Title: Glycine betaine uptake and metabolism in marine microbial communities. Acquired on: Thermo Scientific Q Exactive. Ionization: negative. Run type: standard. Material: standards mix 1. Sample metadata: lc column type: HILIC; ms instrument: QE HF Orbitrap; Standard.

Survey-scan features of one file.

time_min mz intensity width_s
13.13 138.0664 1.5e5 6
13.14 61.0271 3.2e5 6
13.14 210.0593 1.3e5 13
13.14 256.9469 1.3e5 9
13.16 60.8696 5.3e5 12
13.16 411.0658 3.7e5 11
13.16 118.0078 1.6e5 5
13.17 61.0269 3.1e5 5
13.17 122.0349 2.5e5 14
13.17 95.0240 1.7e5 12
13.17 121.0397 1.4e5 10
13.19 60.9669 6.2e5 9
13.19 394.5506 2.3e5 10
13.19 177.0776 1.4e5 7
13.20 61.0170 6.8e5 7
13.20 114.9352 3.4e5 9
13.20 255.0324 2.5e5 8
13.20 61.0358 2.2e5 15
13.20 198.9558 1.6e5 7
13.22 866.1250 3.3e5 11
13.22 171.1383 1.0e5 4
13.23 61.0098 1.9e5 15
13.23 421.5487 1.8e5 7
13.25 382.5509 4.4e5 16
13.25 173.9768 1.2e5 7
13.27 432.5590 3.1e5 11
13.27 88.0029 1.6e5 22
13.28 61.0269 3.6e5 32
13.28 117.9277 9.6e4 11
13.30 123.9011 1.5e5 21
13.31 94.9919 5.5e5 23
13.33 159.0668 1.4e5 7
13.35 133.0509 2.0e5 6
13.36 322.9191 1.3e5 8
13.41 140.9647 4.5e5 94
13.41 226.0542 2.1e5 9
13.41 80.0106 1.9e5 42
13.41 138.0187 1.4e5 22
13.41 118.0079 1.0e5 8
13.42 206.9521 2.1e5 85
13.44 180.9575 4.7e5 81
13.44 103.9978 4.7e5 32
13.44 246.9300 2.0e5 32
13.44 87.0076 1.8e5 50
13.44 89.0232 1.1e5 5
13.46 129.0548 1.3e5 14
13.47 60.9670 6.0e5 7
13.47 61.0102 1.9e5 24
13.47 74.0235 1.5e5 10
13.50 114.9352 3.5e5 15
13.50 112.9982 1.6e5 31
13.50 101.0233 1.5e5 15
13.50 107.9331 1.1e5 14
13.54 110.0349 2.5e5 6
13.54 215.0740 1.5e5 31
13.54 111.0553 1.2e5 7
13.57 60.9793 2.3e5 16
13.57 272.9246 1.3e5 20
13.58 852.1092 2.3e5 12
13.58 71.0127 2.0e5 26
13.58 222.9147 1.8e5 30
13.58 404.0575 1.5e5 18
13.60 61.0033 2.7e5 13
13.61 403.5560 6.4e5 15
13.61 238.9487 2.6e5 49
13.61 61.9983 2.6e5 10
13.61 210.0592 1.8e5 27
13.63 213.0730 1.8e5 143
13.64 96.9685 3.2e5 33
13.64 256.9469 1.6e5 33
13.64 78.9579 1.5e5 10
13.66 138.0664 2.3e5 8
13.66 177.0776 2.1e5 9
13.66 188.9539 1.7e5 86
13.66 249.9703 1.2e5 9
13.69 280.9057 1.6e5 53
13.69 120.9713 8.8e4 15
13.71 74.0235 1.9e5 17
13.71 304.9208 1.3e5 15
13.71 184.9374 1.2e5 11
13.72 105.9348 3.0e5 67
13.72 60.9571 2.7e5 18
13.72 227.9989 2.2e5 20
13.72 85.0284 1.9e5 32
13.72 227.2015 8.8e4 10
13.74 171.1384 1.8e5 92
13.76 162.0666 3.7e5 12
13.76 110.0349 2.8e5 16
13.76 118.0080 1.5e5 15
13.77 94.9919 6.3e5 28
13.77 198.9558 1.9e5 28
13.77 214.0804 1.0e5 19
13.79 131.0354 6.2e5 7
13.79 171.0669 5.7e5 6
13.79 121.0509 5.6e5 9
13.79 130.0401 5.4e5 5
13.79 157.0512 5.1e5 7
13.79 186.0781 3.8e5 7
13.79 147.0667 3.3e5 12
13.79 172.9762 3.2e5 46
